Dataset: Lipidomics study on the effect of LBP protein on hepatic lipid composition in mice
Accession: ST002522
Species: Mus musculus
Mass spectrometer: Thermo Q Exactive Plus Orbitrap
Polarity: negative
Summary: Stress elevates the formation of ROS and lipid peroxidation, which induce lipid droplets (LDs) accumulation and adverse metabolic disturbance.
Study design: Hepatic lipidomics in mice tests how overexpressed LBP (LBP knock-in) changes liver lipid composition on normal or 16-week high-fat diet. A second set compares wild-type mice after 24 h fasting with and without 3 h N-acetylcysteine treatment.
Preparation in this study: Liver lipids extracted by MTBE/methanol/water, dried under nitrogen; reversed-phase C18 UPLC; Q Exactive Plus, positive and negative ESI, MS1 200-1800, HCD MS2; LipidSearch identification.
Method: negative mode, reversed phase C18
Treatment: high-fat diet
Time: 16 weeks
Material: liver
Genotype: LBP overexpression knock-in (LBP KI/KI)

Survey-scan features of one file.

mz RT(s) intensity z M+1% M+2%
308.914 411 6.8e4 - - -
488.890 411 6.2e4 - - -
453.923 411 3.8e4 - - -
238.930 413 1.0e5 - - -
572.850 413 7.2e4 - - -
640.838 413 6.0e4 - - -
901.539 413 4.9e4 - - -
215.064 413 4.4e4 - - -
276.797 414 1.9e5 - - -
843.514 415 1.1e5 1 72 -
588.687 415 8.1e4 - - -
686.461 417 7.6e4 - - -
492.614 417 4.5e4 - - -
214.952 417 4.2e4 - - -
724.803 417 4.1e4 - - -
624.865 418 5.2e4 - - -
830.493 419 7.6e4 1 82 -
385.937 419 4.0e4 - - -
869.528 421 1.1e5 - - -
504.862 421 9.2e4 - - -
532.863 421 3.5e4 - - -
881.514 423 1.7e5 1 58 -
803.192 423 8.8e4 1 73 62
656.882 423 7.8e4 - - -
239.058 423 4.7e4 - - -
740.779 423 3.7e4 - - -
724.868 423 3.5e4 - - -
223.027 423 3.5e4 - - -
436.874 425 1.0e5 - - -
858.545 425 5.2e4 - - -
215.024 425 4.3e4 - - -
472.333 425 3.5e4 - - -
473.360 426 1.2e5 - - -
795.514 426 1.1e5 - - -
604.869 426 6.6e4 - - -
443.863 426 5.8e4 - - -
386.857 426 5.4e4 - - -
588.822 426 4.4e4 - - -
259.932 426 3.8e4 - - -
862.577 428 8.8e4 - - -
444.888 428 6.4e4 - - -
614.825 428 4.9e4 - - -
708.824 428 4.9e4 - - -
219.844 428 4.1e4 - - -
468.832 428 4.1e4 - - -
582.805 428 4.0e4 - - -
217.106 428 3.9e4 - - -
506.859 428 3.8e4 - - -
704.447 429 5.5e4 - - -
851.544 429 5.4e4 - - -
249.962 429 4.1e4 - - -
211.881 430 1.9e5 - - -
846.527 430 6.7e4 - - -
215.067 430 4.3e4 - - -
604.458 432 1.5e5 1 41 -
872.540 432 6.8e4 1 58 44
558.916 432 3.6e4 - - -
955.488 433 1.3e5 - - -
536.881 433 8.5e4 - - -
424.909 433 6.4e4 - - -
370.884 433 4.7e4 - - -
314.931 433 4.0e4 - - -
1024.479 433 3.8e4 - - -
556.877 434 5.8e4 - - -
289.883 434 5.6e4 - - -
214.950 434 4.7e4 - - -
842.551 434 4.6e4 - - -
863.580 434 4.1e4 - - -
857.514 434 3.9e4 - - -
375.875 436 6.1e4 - - -
462.876 437 2.3e5 - - -
845.530 437 8.5e4 - - -
515.893 437 4.8e4 - - -
267.142 437 3.6e4 - - -
454.844 437 3.6e4 - - -
336.857 438 7.1e4 - - -
307.854 438 5.4e4 - - -
494.614 438 4.5e4 - - -
213.014 438 4.2e4 - - -
446.829 438 3.5e4 - - -
327.252 438 3.5e4 - - -
1439.760 441 6.2e4 - - -
925.516 441 3.7e4 - - -
850.541 442 1.2e5 - - -
901.540 442 8.0e4 1 79 -
918.529 442 5.7e4 - - -
734.825 442 4.8e4 - - -
794.503 442 4.3e4 - - -
588.821 442 4.1e4 - - -
442.891 444 1.1e5 - - -
704.447 444 8.9e4 - - -
446.374 444 7.8e4 - - -
734.458 444 6.1e4 - - -
317.949 444 5.6e4 - - -
672.856 444 5.0e4 - - -
412.849 444 3.9e4 - - -
646.853 444 3.8e4 - - -
604.807 444 3.7e4 - - -
745.500 445 1.7e5 1 57 -
598.851 445 1.3e5 - - -
